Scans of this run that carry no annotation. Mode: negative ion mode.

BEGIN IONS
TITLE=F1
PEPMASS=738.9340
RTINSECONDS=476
96.9624 89
111.0168 89
272.9525 89
305.0201 89
312.9410 89
323.0234 178
328.0609 89
380.0071 89
384.9729 89
392.9066 178
402.9974 444
403.9966 89
414.9003 356
426.0246 267
494.8194 89
494.8475 356
526.7986 89
526.9050 178
526.9598 89
620.0641 89
720.9117 178
738.9437 999
END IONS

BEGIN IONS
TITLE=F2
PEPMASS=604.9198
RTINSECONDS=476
134.0437 63
176.9367 63
179.0569 144
272.9547 356
282.0363 445
290.9621 106
300.0488 106
305.0248 63
312.9433 999
321.9760 63
323.0207 106
328.0429 63
362.0073 455
363.0614 63
383.1194 290
384.9809 823
392.9175 276
403.0028 352
425.0041 63
426.0302 84
443.0237 84
545.1776 373
END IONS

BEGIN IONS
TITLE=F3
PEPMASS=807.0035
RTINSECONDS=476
402.9887 999
482.9511 59
606.0743 36
END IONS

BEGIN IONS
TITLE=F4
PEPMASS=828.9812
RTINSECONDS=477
402.9887 999
403.9964 39
406.9701 59
426.0273 59
482.9542 39
504.9507 844
505.9616 39
828.9695 263
END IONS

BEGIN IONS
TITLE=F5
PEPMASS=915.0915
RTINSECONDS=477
402.9746 30
402.9915 89
403.0113 59
504.9160 59
504.9444 30
504.9665 30
610.0452 89
610.0833 30
614.0323 30
804.0404 30
818.0180 30
915.0801 999
END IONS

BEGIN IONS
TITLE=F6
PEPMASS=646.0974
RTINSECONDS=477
78.9580 96
96.9693 144
111.0226 192
134.0420 192
158.9237 144
176.9423 96
192.9910 96
211.0041 96
272.9547 96
287.0065 144
290.9669 96
299.0445 96
305.0077 144
306.0269 96
312.9458 96
323.0359 999
328.0404 144
384.9892 192
385.9769 144
402.9887 192
535.0251 192
646.0977 241
END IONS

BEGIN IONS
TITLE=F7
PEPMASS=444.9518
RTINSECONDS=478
78.9568 291
96.9693 609
154.9718 25
166.9749 50
168.9873 25
178.8897 25
184.9848 999
200.9380 25
218.8981 37
236.8997 37
259.0250 62
260.8963 25
272.9502 25
275.0202 37
289.0312 25
314.9127 50
332.9271 62
383.9259 37
384.9838 25
426.9299 25
426.9473 25
444.9454 238
END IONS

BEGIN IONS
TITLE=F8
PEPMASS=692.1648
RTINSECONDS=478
158.9237 92
272.0896 61
304.0613 61
306.0713 92
312.9509 61
323.0309 61
338.0435 61
344.0403 61
353.0934 92
362.0421 61
387.0959 240
402.9889 153
419.0693 92
433.0983 122
435.1184 122
442.0129 92
563.1250 92
604.0319 92
604.0526 399
612.2234 122
674.1512 92
692.1614 999
END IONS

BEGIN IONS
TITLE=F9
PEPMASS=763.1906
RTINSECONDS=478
78.9568 21
96.9707 103
161.0369 62
221.0739 21
341.1093 62
383.1114 21
402.9889 62
443.1333 21
503.1370 21
545.1581 41
567.9770 21
587.1299 21
587.1708 41
646.8804 21
647.9028 21
661.1353 82
664.8909 82
664.9162 21
664.9633 21
719.1395 41
745.1866 41
763.1917 999
END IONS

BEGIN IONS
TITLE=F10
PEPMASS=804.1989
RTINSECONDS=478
96.9638 999
341.1093 155
383.1114 311
402.9748 311
403.0058 311
425.1491 155
443.1362 466
502.9731 155
503.1591 621
545.1712 466
582.2679 155
587.1708 311
587.2049 311
605.1790 311
605.2239 155
606.1957 155
620.9006 155
661.1281 155
706.2095 155
763.1762 466
763.2034 311
764.1858 311
END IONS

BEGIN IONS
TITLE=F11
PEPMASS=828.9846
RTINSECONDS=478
111.0168 23
158.9220 23
402.9945 999
406.9674 46
426.0042 46
426.0245 23
504.9509 732
505.9334 70
505.9745 23
584.8986 23
605.1790 46
632.9469 23
730.9252 23
730.9973 46
804.2200 46
826.4190 23
828.9820 266
END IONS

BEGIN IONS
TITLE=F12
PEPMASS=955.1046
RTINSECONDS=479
111.0168 10
344.0377 10
384.9645 10
610.0385 31
610.0593 10
610.0766 10
650.0363 10
650.0685 21
822.1146 21
823.1382 10
833.0042 10
844.0390 10
844.0880 10
856.9470 10
866.0699 10
866.1361 99
866.1650 31
867.0999 10
937.8806 10
952.0483 10
955.1160 999
END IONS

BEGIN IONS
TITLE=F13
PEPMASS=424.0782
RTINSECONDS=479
78.9581 432
96.9694 999
128.0333 31
138.9803 110
158.9256 47
176.9368 78
180.9082 47
198.9215 63
211.0063 92
212.0649 47
218.0986 63
228.0244 78
229.0121 47
294.9355 63
308.0857 47
312.9561 349
323.0312 121
335.0587 47
362.0718 47
363.9539 63
381.9738 78
406.9677 47
END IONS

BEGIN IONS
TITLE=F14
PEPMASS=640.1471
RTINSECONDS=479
96.9666 359
261.1281 359
290.9672 359
295.0682 359
380.0128 359
402.9835 538
403.9742 359
553.1005 999
560.1783 359
572.0735 359
638.1439 359
END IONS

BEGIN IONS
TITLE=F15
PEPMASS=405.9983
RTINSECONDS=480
62.9651 67
78.9606 999
80.9647 202
96.9708 307
111.0198 209
111.0302 67
112.0259 224
113.0290 100
114.0291 67
114.0396 67
158.9256 935
159.9298 100
160.9336 801
176.9387 100
178.9499 67
187.0835 100
230.1000 185
274.0775 100
274.9621 216
275.9649 216
308.0265 262
388.0062 174
END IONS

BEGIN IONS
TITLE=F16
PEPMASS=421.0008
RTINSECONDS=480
59.0173 35
78.9581 333
96.9597 252
96.9721 321
111.0153 35
138.9803 35
148.0233 35
150.9766 53
158.9185 53
176.9331 35
204.0473 89
211.0002 368
230.0915 35
243.0796 35
259.0184 35
280.0203 53
280.0344 35
304.8853 35
323.0286 999
324.0168 35
END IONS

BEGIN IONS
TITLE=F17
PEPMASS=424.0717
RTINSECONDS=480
78.9593 914
96.9665 999
111.0212 105
138.9818 141
143.0464 70
158.9255 206
176.9386 141
198.9194 105
210.9980 141
218.0922 70
225.0570 105
228.0284 70
253.0489 70
272.0872 70
294.9352 70
303.0183 70
305.0077 70
312.9508 303
323.0182 70
335.0662 105
352.0907 70
380.0919 70
END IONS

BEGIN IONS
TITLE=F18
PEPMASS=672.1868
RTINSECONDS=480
158.9272 48
254.0826 48
272.0826 95
304.0563 224
304.9857 119
306.0835 71
328.0430 95
367.1209 299
399.0999 48
402.9860 48
403.0085 71
403.9823 48
403.9993 165
404.0134 71
404.9969 71
408.0169 95
426.0215 95
516.9662 71
516.9918 48
652.0439 603
652.0905 71
672.1860 999
END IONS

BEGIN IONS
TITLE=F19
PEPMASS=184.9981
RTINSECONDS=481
62.9661 27
78.9593 999
96.9679 461
END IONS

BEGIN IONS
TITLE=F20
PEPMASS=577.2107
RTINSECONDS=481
78.9568 126
96.9679 84
111.0153 126
148.9683 42
158.9255 169
164.9565 42
176.9348 633
190.9721 84
208.9883 126
238.9978 84
244.9275 42
254.9928 169
272.9525 84
290.9718 84
305.0274 126
323.0233 373
352.9640 169
384.9810 262
385.9852 84
403.0001 999
403.9993 84
533.0152 169
END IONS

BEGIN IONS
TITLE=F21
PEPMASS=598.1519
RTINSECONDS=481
78.9593 28
111.0197 55
158.9290 44
211.0000 24
254.9928 233
305.0200 82
323.0258 432
324.0343 22
384.9838 78
402.9944 999
403.9993 24
579.0207 285
END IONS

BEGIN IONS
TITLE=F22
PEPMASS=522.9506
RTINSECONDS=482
78.9556 105
96.9666 105
111.0213 211
158.9221 782
176.9313 105
210.9880 53
238.8851 53
272.9504 105
278.8694 105
305.0056 105
305.0277 105
312.9412 211
323.0312 794
384.9897 105
402.9808 999
406.9706 158
408.0003 444
424.9756 654
426.0133 158
426.0307 105
486.9217 105
505.9939 105
END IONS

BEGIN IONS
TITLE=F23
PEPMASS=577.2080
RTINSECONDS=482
78.9619 233
78.9669 117
96.9763 117
153.0677 117
158.9292 339
176.9313 860
197.0472 117
208.9803 117
209.0007 117
254.9863 575
305.0154 175
323.0312 630
324.0220 117
338.0413 117
352.9644 539
384.9731 233
400.9890 117
401.0200 117
402.9977 999
403.9912 117
533.0093 233
533.0288 117
END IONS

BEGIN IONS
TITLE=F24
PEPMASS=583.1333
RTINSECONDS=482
111.0198 40
158.9239 40
254.9863 153
305.0154 47
323.0262 542
334.9559 24
384.9842 70
402.9949 999
403.9884 34
579.0247 338
END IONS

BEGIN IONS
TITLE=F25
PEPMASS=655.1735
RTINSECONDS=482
78.9619 177
111.0169 89
197.0453 89
241.0814 89
272.0829 266
288.0648 89
304.0542 89
305.0154 89
305.1185 89
306.0814 999
312.9388 89
316.1060 177
323.0161 89
348.0739 177
350.0954 355
382.0810 89
402.9949 355
403.9884 89
424.9669 754
425.9727 89
458.9854 89
579.0382 266
END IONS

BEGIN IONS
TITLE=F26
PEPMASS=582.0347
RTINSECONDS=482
78.9581 98
111.0198 100
158.9256 178
254.9930 137
255.9925 113
256.9939 182
257.9950 136
306.0200 55
323.0312 153
324.0245 300
325.0345 234
326.0283 271
385.9995 47
386.9884 66
387.9924 79
402.9977 268
403.9969 481
404.9973 816
405.9990 778
406.9990 78
408.0060 42
582.0345 999
END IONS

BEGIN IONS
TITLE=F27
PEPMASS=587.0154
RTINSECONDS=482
78.9569 62
96.9680 31
158.9239 167
218.9669 31
236.9907 46
256.9939 31
262.9843 31
280.9923 31
305.0179 31
323.0211 31
324.0422 46
325.0168 31
326.0283 46
403.0005 62
403.9912 46
404.9916 150
406.0046 102
410.9802 999
474.9810 62
488.9579 46
582.0311 102
587.0079 808
END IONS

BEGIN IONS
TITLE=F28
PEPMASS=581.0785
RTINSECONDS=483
78.9581 64
96.9694 29
111.0213 65
158.9256 89
160.9283 22
254.9886 155
255.9925 56
256.9939 124
305.0179 56
307.0237 42
323.0262 233
324.0295 99
325.0294 296
384.9787 36
385.9829 21
386.9828 74
402.9921 424
403.9969 210
404.9973 999
405.9990 24
END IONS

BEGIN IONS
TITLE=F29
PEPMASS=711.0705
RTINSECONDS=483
111.0183 57
254.9930 151
256.9894 144
272.9992 57
305.0154 72
307.0187 57
323.0237 389
324.0321 156
325.0218 276
384.9787 72
386.9856 102
387.0105 71
387.0326 150
402.9949 828
403.9912 162
404.9973 999
455.0863 102
527.9671 72
535.0290 208
579.0213 323
581.0315 434
711.0615 934
END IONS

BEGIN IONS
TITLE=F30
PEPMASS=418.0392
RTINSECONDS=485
67.0165 28
71.0118 28
78.9556 175
79.9563 28
96.0156 57
96.9610 442
109.0344 28
110.0226 969
111.0079 142
115.0019 85
127.0493 242
128.0380 395
146.0349 28
169.0604 113
176.9349 284
187.0718 338
196.0582 85
212.0198 57
240.0482 999
284.0459 85
302.0506 142
400.1000 57
END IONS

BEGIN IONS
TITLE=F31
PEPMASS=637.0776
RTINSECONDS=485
78.9556 254
96.9583 254
110.0241 382
128.0316 254
169.0604 254
176.9311 254
187.0699 254
240.0417 254
294.0022 254
295.0029 382
306.0763 254
312.0120 636
313.0180 509
313.0330 254
323.0284 905
324.0369 999
384.9784 509
385.9771 254
385.9881 254
539.0729 254
539.1545 254
540.0423 509
END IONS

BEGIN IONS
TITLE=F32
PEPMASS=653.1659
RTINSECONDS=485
78.9606 47
175.0224 73
295.0656 34
296.0681 44
306.0664 45
314.1004 35
346.0684 30
348.0894 90
380.0537 43
396.1077 183
397.1179 220
572.1472 147
573.1492 999
574.1589 75
END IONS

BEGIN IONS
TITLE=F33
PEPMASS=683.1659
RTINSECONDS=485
254.0804 26
261.1302 26
272.0943 34
288.0693 26
304.0662 34
306.0738 209
326.0965 34
338.0436 26
344.1081 176
348.0789 26
376.0784 309
378.0867 483
396.0965 26
397.1179 34
410.0603 113
433.0984 51
433.1159 45
435.1126 34
573.1492 121
653.1641 51
665.1373 49
683.1598 999
END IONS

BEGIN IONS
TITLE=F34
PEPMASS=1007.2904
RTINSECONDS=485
383.1141 10
402.9805 10
587.1539 10
605.1964 21
605.2101 10
683.1598 21
688.2227 10
748.2162 10
748.2585 21
790.2509 21
791.2505 10
808.2618 21
808.2938 10
844.1452 10
906.2311 10
909.6734 10
942.1285 169
942.1544 111
942.1975 10
943.0732 10
943.1466 21
1007.3043 999
END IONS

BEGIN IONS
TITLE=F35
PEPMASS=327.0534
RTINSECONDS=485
59.0140 109
78.9606 999
96.9666 543
111.0109 543
128.0364 109
138.9753 109
154.9999 217
171.0449 109
177.0789 109
211.0001 109
211.0165 109
221.0656 217
228.9950 109
229.0120 326
265.0526 217
290.9072 109
END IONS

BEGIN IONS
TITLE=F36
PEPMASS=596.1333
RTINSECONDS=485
96.9638 73
146.0434 73
158.9149 73
176.9387 999
178.9311 73
194.9384 73
254.9907 466
255.9901 146
272.0712 73
272.9201 73
304.0516 146
314.9004 146
323.0336 219
352.9695 219
353.9681 146
383.1032 146
399.9962 219
410.9714 146
433.0956 365
490.9388 146
578.0206 146
596.1326 219
END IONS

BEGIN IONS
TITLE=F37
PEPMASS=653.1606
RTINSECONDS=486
78.9606 37
134.0454 30
175.0225 48
272.0874 22
295.0730 30
296.0779 22
306.0739 107
314.0980 37
328.0534 22
346.0659 57
348.0894 154
380.0483 37
396.1106 178
397.1208 176
433.0927 22
572.1474 249
573.1427 999
574.1489 126
597.5743 30
598.0794 22
635.1302 22
636.0335 22
END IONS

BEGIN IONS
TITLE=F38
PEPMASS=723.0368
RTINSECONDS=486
111.0212 23
305.0104 23
318.8549 46
319.0331 23
384.9840 94
399.0020 46
416.0976 23
416.9866 23
417.0182 35
513.0412 23
593.0215 35
611.0074 35
611.0352 72
625.0463 410
626.0443 23
626.0654 35
629.0469 58
629.0681 35
643.0552 23
690.9904 58
705.0191 35
723.0338 999
END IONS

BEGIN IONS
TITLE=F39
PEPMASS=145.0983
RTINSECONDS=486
78.9618 999
END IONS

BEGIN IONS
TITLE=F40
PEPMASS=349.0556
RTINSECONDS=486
59.0129 23
62.9617 23
73.0318 47
78.9606 348
86.0241 23
96.9707 999
101.0235 251
128.0380 47
134.0340 23
171.0743 23
221.0635 47
349.0522 23
END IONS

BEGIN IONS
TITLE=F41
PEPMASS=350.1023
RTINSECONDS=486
41.9963 48
73.0270 48
78.9581 295
86.0228 241
86.0306 96
96.9707 683
109.0785 96
120.0145 193
127.0478 48
127.0874 145
128.0332 999
134.0259 656
153.0676 96
167.0840 96
171.0780 454
176.9293 48
211.0798 96
216.9008 48
221.0573 193
227.0451 96
229.0737 48
245.0640 96
END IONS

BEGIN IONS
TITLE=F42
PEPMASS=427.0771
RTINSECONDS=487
59.0129 79
74.0282 79
78.9581 999
96.9693 158
128.0364 118
134.0470 358
135.0494 724
143.0482 118
158.9238 558
197.0589 118
254.0693 118
272.0897 197
272.9595 118
273.9564 118
304.0540 118
306.0640 197
306.0787 118
308.0732 118
329.0262 117
329.0543 328
330.0568 158
409.0110 158
END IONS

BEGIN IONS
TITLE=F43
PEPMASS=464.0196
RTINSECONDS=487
78.9593 320
96.9707 999
99.0616 80
112.0407 160
128.0396 80
134.0454 80
135.0494 160
143.0465 435
156.0267 80
158.9238 240
166.9750 240
176.9405 160
179.0457 160
190.0219 240
209.0107 400
209.0188 240
210.0256 160
254.0065 160
287.9835 160
445.9657 160
445.9864 160
464.0171 240
END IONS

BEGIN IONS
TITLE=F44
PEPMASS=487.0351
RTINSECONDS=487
78.9556 677
96.9679 406
112.0362 135
127.0478 135
128.0332 271
143.0549 271
146.0417 135
147.9787 135
151.9951 135
158.9238 406
175.0224 135
179.9494 541
181.9681 999
189.9948 135
213.9433 135
236.0721 135
290.9671 406
316.0309 406
368.0343 406
372.1404 271
400.0101 271
487.0392 271
END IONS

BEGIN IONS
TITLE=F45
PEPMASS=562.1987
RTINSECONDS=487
78.9581 209
128.0332 157
158.9273 262
171.9797 105
176.9368 872
184.0686 105
185.0536 105
198.0860 105
254.9884 209
257.0388 209
269.9500 209
338.9821 157
381.9929 157
384.9867 157
402.1544 157
402.9946 157
429.1714 157
447.1742 209
500.1630 157
518.1876 157
544.1843 431
562.1985 999
END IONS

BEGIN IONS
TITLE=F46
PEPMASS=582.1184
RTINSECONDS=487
128.0300 95
143.0414 95
159.9990 143
175.0150 95
225.0508 190
243.0641 190
254.0760 95
254.9816 95
259.0364 238
272.0851 467
275.0342 143
277.0490 473
290.9695 95
304.0589 238
306.0787 999
309.0111 143
309.0334 95
324.0319 143
404.9942 143
406.0072 190
433.0926 143
582.1222 339
END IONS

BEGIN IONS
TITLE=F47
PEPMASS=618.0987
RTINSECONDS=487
78.9593 176
96.9679 88
111.0153 88
158.9238 176
176.9330 264
184.9848 88
225.0444 176
259.0409 88
277.0443 176
277.0583 176
304.0589 176
306.0738 264
377.9938 353
392.0631 176
392.0742 176
393.9852 264
454.0225 176
472.0331 999
520.8876 176
520.9068 264
520.9293 176
582.0951 176
END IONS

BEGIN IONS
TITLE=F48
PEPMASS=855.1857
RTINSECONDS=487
175.0150 12
272.0827 48
304.0442 24
304.0663 24
306.0763 73
338.0385 24
338.0669 12
402.9918 12
482.0965 12
498.1476 24
524.0930 12
524.1155 48
599.1656 12
599.2138 12
644.0638 12
644.1245 12
644.1494 24
775.2221 249
776.2005 12
776.2436 12
837.8740 12
855.1753 999
END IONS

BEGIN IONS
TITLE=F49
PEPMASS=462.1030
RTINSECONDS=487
78.9556 500
96.9679 207
128.0300 69
146.0434 69
150.0422 138
158.9238 207
228.0646 69
238.8806 69
241.0093 69
332.9118 69
332.9272 69
342.0209 69
344.0300 69
364.9570 138
375.0328 69
383.9204 69
423.9969 69
442.0130 138
444.0775 69
444.9484 277
444.9721 69
462.1031 999
END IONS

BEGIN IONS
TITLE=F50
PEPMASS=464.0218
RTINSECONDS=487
78.9581 400
96.9707 599
112.0377 200
143.0448 999
156.0285 200
158.9202 200
158.9362 200
166.9786 400
171.0393 200
175.0131 200
190.0122 400
191.0208 200
209.0107 599
210.0154 200
241.9875 200
287.9930 400
312.9435 200
366.0664 200
366.0906 200
384.9867 599
445.9538 400
446.9424 200
END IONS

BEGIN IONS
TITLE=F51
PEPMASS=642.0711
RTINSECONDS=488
78.9618 999
96.9735 163
111.0197 496
134.0568 163
150.0387 163
150.0491 163
158.9255 327
174.9797 163
176.9386 725
211.0022 245
254.9884 408
272.9665 245
305.0152 327
328.0355 163
344.0404 245
352.9589 245
384.9812 408
402.9974 845
543.9319 245
577.0176 245
611.0420 245
642.0720 406
END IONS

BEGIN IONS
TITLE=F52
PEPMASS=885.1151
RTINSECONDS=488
96.9693 8
111.0183 8
158.9291 17
384.9619 8
403.0002 17
408.0057 25
426.0072 8
426.0275 8
467.1460 8
482.9545 25
487.9824 8
538.0328 8
560.7103 8
651.6567 8
798.0914 17
867.0876 17
882.2766 8
882.3225 17
885.1170 999
END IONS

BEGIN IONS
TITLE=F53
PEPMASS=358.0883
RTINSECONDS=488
78.9568 550
96.9665 999
107.0553 138
111.0034 138
114.9989 138
122.9601 138
128.0316 275
131.0461 138
140.9785 413
145.0601 275
146.0518 550
158.9237 138
217.0103 275
278.8503 138
300.8454 138
322.8592 138
END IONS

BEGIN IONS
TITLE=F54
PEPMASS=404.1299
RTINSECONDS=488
62.9661 21
78.9593 777
80.9608 24
96.9734 75
111.0182 337
112.0243 196
128.0316 200
145.0618 39
146.0484 101
158.9272 999
160.9299 46
176.9330 29
239.0673 39
272.9571 128
273.9633 147
274.9642 27
275.0924 23
306.0246 81
324.0267 77
385.9852 161
END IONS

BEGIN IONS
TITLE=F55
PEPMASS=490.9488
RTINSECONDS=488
78.9568 380
96.9679 82
111.0197 187
111.0256 82
112.0228 109
128.0348 109
128.0427 55
146.0467 82
158.9255 673
160.9263 55
166.9731 55
176.9311 55
193.9977 55
239.0673 55
264.8878 55
273.9586 82
298.9547 82
378.9122 259
385.9908 109
404.0106 82
472.9370 109
490.9417 999
END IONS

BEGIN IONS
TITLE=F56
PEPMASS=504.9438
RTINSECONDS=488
78.9581 98
111.0227 59
127.0525 39
158.9272 891
176.9218 39
176.9423 103
254.0781 59
272.0919 59
272.9594 79
294.9328 295
304.0465 39
304.0612 59
305.0176 59
328.0507 39
363.9536 59
363.9724 39
384.9783 98
402.9888 79
406.9617 999
408.0112 296
426.0186 79
486.9398 98
END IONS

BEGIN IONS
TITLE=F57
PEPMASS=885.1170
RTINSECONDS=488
176.9330 6
402.0078 6
402.9775 6
403.0029 6
408.0056 17
408.0368 6
426.0273 11
458.0673 6
482.9482 6
482.9791 6
538.0326 17
664.1084 23
664.1265 11
664.1410 11
750.0428 6
787.1293 11
798.0554 11
867.0915 11
867.1163 11
867.1412 11
882.3306 11
885.1125 999
END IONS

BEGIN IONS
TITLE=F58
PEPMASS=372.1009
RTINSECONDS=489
59.0118 999
78.9543 999
96.0073 500
96.9707 999
115.0004 500
127.0477 500
128.0363 999
131.0429 500
145.0973 500
156.0126 500
158.9166 500
160.9424 500
176.9292 500
238.0776 500
256.0867 500
275.0877 500
353.9890 500
END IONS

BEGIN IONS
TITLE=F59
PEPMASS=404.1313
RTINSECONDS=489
78.9581 721
96.9693 66
102.0543 27
111.0212 328
112.0213 307
128.0332 434
146.0501 176
158.9237 999
160.9317 39
176.9404 26
192.9892 27
193.9938 22
213.0871 34
239.0651 63
257.0770 44
272.9548 107
273.9609 149
290.9646 35
291.9769 44
306.0197 78
324.0318 109
385.9852 203
END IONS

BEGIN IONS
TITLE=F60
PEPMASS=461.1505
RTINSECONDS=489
78.9618 563
96.9693 135
111.0197 224
112.0228 135
128.0363 999
141.0602 179
146.0433 179
158.9255 759
159.9314 90
160.9299 90
185.0593 666
195.0756 90
272.9594 135
290.9598 135
296.0898 135
306.0221 224
314.0953 135
332.1071 179
385.9852 224
425.1201 135
443.1480 135
461.1459 179
END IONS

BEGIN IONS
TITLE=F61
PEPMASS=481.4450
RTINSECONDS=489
78.9556 107
115.0064 72
128.0363 489
143.0397 273
153.0710 72
158.9255 308
160.0043 275
167.0457 72
169.0622 72
176.9311 107
177.0320 107
179.0363 107
179.0532 107
185.0497 72
197.0470 72
197.0589 72
203.0468 72
254.0737 451
272.0919 413
288.0669 143
304.0564 355
306.0762 999
END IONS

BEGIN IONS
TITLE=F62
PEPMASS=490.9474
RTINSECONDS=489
78.9593 262
78.9656 44
96.9679 133
128.0411 88
143.0431 88
146.0450 88
153.0676 44
158.9255 133
160.0007 44
177.0227 44
179.0400 44
184.9178 44
197.0470 44
199.0323 44
254.0781 88
264.8856 88
272.1012 88
306.0811 221
378.9203 413
472.9370 88
473.1418 88
490.9417 999
END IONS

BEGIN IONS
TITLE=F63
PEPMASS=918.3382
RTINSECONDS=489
171.0411 19
401.1349 19
407.9999 57
417.0955 19
433.0895 38
435.1213 38
482.0901 38
484.9729 38
601.9995 19
611.1460 57
611.1738 19
620.0150 101
621.0161 57
742.2015 19
746.2686 19
820.1093 19
915.4332 19
918.3265 999
END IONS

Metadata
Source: Homo sapiens
Acquired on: ABI Sciex 6600 TripleTOF
Study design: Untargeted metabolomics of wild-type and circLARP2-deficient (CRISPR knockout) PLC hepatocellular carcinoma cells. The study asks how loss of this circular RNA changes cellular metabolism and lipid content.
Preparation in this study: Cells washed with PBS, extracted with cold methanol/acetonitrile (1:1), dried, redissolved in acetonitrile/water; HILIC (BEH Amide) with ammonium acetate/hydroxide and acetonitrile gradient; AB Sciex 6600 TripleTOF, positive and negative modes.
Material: Cultured cells
Strain: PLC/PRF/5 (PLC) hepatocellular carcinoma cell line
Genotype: circLARP2 knockout
Sample: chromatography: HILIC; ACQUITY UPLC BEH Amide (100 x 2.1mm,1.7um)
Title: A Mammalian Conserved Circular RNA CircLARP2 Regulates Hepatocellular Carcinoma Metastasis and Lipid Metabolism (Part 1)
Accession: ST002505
